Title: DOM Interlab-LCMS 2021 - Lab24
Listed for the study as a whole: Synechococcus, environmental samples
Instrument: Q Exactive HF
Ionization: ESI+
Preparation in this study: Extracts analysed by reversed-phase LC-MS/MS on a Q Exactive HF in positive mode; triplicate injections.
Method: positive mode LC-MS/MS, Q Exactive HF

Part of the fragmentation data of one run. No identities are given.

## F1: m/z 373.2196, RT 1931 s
peak_list <- data.frame(moz = c(50.0292, 76.0197, 92.1225, 144.9891, 176.8999, 183.0470, 340.9224, 373.2198),
  int = c(31, 36, 38, 38, 40, 48, 37, 999))

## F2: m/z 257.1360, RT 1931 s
peak_list <- data.frame(moz = c(54.0241, 141.0296, 170.0153, 217.0783, 217.0896, 222.1817, 257.1360),
  int = c(40, 56, 45, 96, 98, 42, 999))

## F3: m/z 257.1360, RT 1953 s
peak_list <- data.frame(moz = c(72.9878, 85.8896, 96.9755, 104.0007, 106.8714, 161.0574, 257.1360),
  int = c(48, 55, 49, 63, 49, 63, 999))

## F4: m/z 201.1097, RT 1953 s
peak_list <- data.frame(moz = c(108.0442, 122.8619, 123.1170, 134.9001, 201.1104),
  int = c(58, 46, 114, 46, 999))

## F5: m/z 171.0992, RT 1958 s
peak_list <- data.frame(moz = c(83.0856, 93.0698, 112.9883, 149.8797, 153.0910, 154.0864, 171.0993),
  int = c(47, 49, 40, 43, 66, 53, 999))

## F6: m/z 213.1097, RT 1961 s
peak_list <- data.frame(moz = c(53.0364, 70.9145, 124.9593, 152.0813, 155.1261, 164.1021, 213.1100),
  int = c(59, 69, 70, 71, 77, 82, 999))

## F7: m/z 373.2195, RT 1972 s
peak_list <- data.frame(moz = c(61.0703, 113.1271, 168.1267, 170.0113, 215.0849, 215.0985, 218.9194, 227.1650, 263.1979, 304.1669, 373.2194),
  int = c(41, 39, 48, 47, 130, 169, 48, 40, 50, 135, 999))

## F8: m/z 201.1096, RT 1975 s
peak_list <- data.frame(moz = c(81.0697, 120.1476, 123.1167, 151.0753, 201.1104),
  int = c(76, 61, 79, 56, 999))

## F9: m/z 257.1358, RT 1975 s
peak_list <- data.frame(moz = c(96.0470, 102.0791, 144.8673, 170.0031, 174.9152, 217.1559, 247.1408, 257.1361),
  int = c(52, 46, 48, 53, 52, 200, 57, 999))

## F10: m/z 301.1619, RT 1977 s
peak_list <- data.frame(moz = c(92.8698, 301.1622),
  int = c(57, 999))

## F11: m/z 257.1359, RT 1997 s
peak_list <- data.frame(moz = c(107.9975, 217.0756, 217.0877, 257.1362),
  int = c(64, 115, 99, 999))

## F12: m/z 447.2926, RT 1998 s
peak_list <- data.frame(moz = c(190.0905, 304.1689, 317.7721, 447.2927),
  int = c(49, 103, 60, 999))

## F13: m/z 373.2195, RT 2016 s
peak_list <- data.frame(moz = c(103.8892, 215.0547, 215.0859, 215.0980, 247.0070, 304.1676, 373.2199),
  int = c(44, 54, 69, 252, 48, 151, 999))

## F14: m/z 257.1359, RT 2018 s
peak_list <- data.frame(moz = c(134.0173, 144.8860, 158.0173, 167.9563, 217.0858, 224.2382, 257.1363),
  int = c(45, 46, 53, 65, 173, 51, 999))

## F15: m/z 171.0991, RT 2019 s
peak_list <- data.frame(moz = c(57.9956, 83.0855, 93.0700, 125.1320, 135.1166, 139.9745, 154.0864, 171.0992),
  int = c(51, 64, 84, 74, 56, 55, 61, 999))

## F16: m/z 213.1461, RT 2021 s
peak_list <- data.frame(moz = c(186.8289, 199.0934, 213.1462),
  int = c(33, 38, 999))

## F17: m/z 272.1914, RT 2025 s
peak_list <- data.frame(moz = c(51.9273, 77.9142, 82.9512, 114.9084, 139.9964, 218.8489, 272.1914),
  int = c(52, 59, 59, 68, 65, 156, 999))

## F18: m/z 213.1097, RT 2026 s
peak_list <- data.frame(moz = c(72.9121, 90.9780, 145.9281, 146.1314, 200.1736, 213.1098),
  int = c(71, 74, 91, 81, 74, 999))

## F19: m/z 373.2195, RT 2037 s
peak_list <- data.frame(moz = c(63.0038, 69.9592, 81.0823, 120.0189, 167.0520, 173.9642, 215.0953, 289.0467, 304.1631, 373.2198),
  int = c(42, 42, 43, 55, 47, 47, 351, 48, 121, 999))

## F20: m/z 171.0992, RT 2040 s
peak_list <- data.frame(moz = c(50.9636, 69.0701, 76.9814, 83.0857, 91.8809, 122.1419, 153.1275, 154.0861, 160.8545, 171.0992),
  int = c(40, 73, 45, 57, 44, 46, 59, 61, 47, 999))

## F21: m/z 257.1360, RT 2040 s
peak_list <- data.frame(moz = c(72.9550, 95.9868, 102.0137, 215.9704, 253.2453, 257.1358),
  int = c(50, 55, 52, 54, 53, 999))

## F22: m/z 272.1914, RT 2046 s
peak_list <- data.frame(moz = c(68.0749, 92.9901, 107.9932, 117.0949, 122.1569, 131.8689, 173.7857, 201.9962, 215.8700, 272.1912),
  int = c(52, 66, 50, 61, 69, 63, 67, 65, 57, 999))

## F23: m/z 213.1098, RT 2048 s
peak_list <- data.frame(moz = c(80.0750, 97.0456, 112.0053, 208.9306, 213.1099),
  int = c(70, 67, 60, 59, 999))

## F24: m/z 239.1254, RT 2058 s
peak_list <- data.frame(moz = c(64.9794, 73.9733, 86.0837, 149.1819, 167.8713, 216.7763, 217.1490, 239.1257),
  int = c(209, 218, 222, 283, 240, 306, 999, 928))

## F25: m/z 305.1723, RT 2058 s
peak_list <- data.frame(moz = c(59.8871, 140.1620, 149.9828, 154.8162, 191.0015, 305.1730),
  int = c(30, 36, 34, 36, 33, 999))

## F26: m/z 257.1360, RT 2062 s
peak_list <- data.frame(moz = c(125.0137, 125.0509, 257.1362),
  int = c(45, 41, 999))

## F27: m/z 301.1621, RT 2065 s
peak_list <- data.frame(moz = c(75.0230, 155.1782, 156.9549, 216.9594, 232.2144, 250.8759, 255.1554, 287.8447, 301.1620),
  int = c(53, 60, 59, 268, 70, 63, 80, 88, 999))

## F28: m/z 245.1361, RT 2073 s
peak_list <- data.frame(moz = c(57.0194, 59.0381, 66.9203, 91.8979, 115.0390, 205.0214, 220.8610, 232.7728, 245.1364),
  int = c(49, 55, 46, 48, 88, 61, 88, 60, 999))

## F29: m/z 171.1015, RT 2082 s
peak_list <- data.frame(moz = c(55.0545, 57.0701, 69.0700, 71.0492, 79.0542, 81.0699, 83.0491, 83.0855, 93.0700, 95.0492, 95.0856, 97.0648, 97.1012, 99.0441, 107.0856, 109.1013, 111.0441, 111.0805, 111.1169, 125.0962, 125.1326, 135.0804, 135.1169, 148.0275, 153.0911, 153.1274, 154.0863, 171.0995),
  int = c(209, 135, 999, 140, 91, 106, 118, 534, 386, 102, 229, 178, 245, 123, 459, 278, 165, 477, 152, 760, 496, 189, 460, 80, 721, 540, 114, 663))

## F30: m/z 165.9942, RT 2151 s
peak_list <- data.frame(moz = c(73.0649, 83.9412, 87.0442, 101.9516, 119.9623, 122.0192, 124.9676, 133.9416, 137.9728, 142.9783, 156.9576, 160.9889),
  int = c(84, 34, 25, 52, 209, 24, 26, 26, 58, 999, 243, 221))

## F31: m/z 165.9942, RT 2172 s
peak_list <- data.frame(moz = c(59.0494, 73.0649, 83.9412, 87.0442, 101.9517, 119.9624, 120.0890, 122.0193, 124.9680, 133.9415, 137.9729, 142.9783, 148.0839, 149.1173, 156.9576, 160.9889),
  int = c(30, 107, 25, 49, 49, 183, 27, 47, 28, 28, 60, 999, 22, 21, 187, 224))
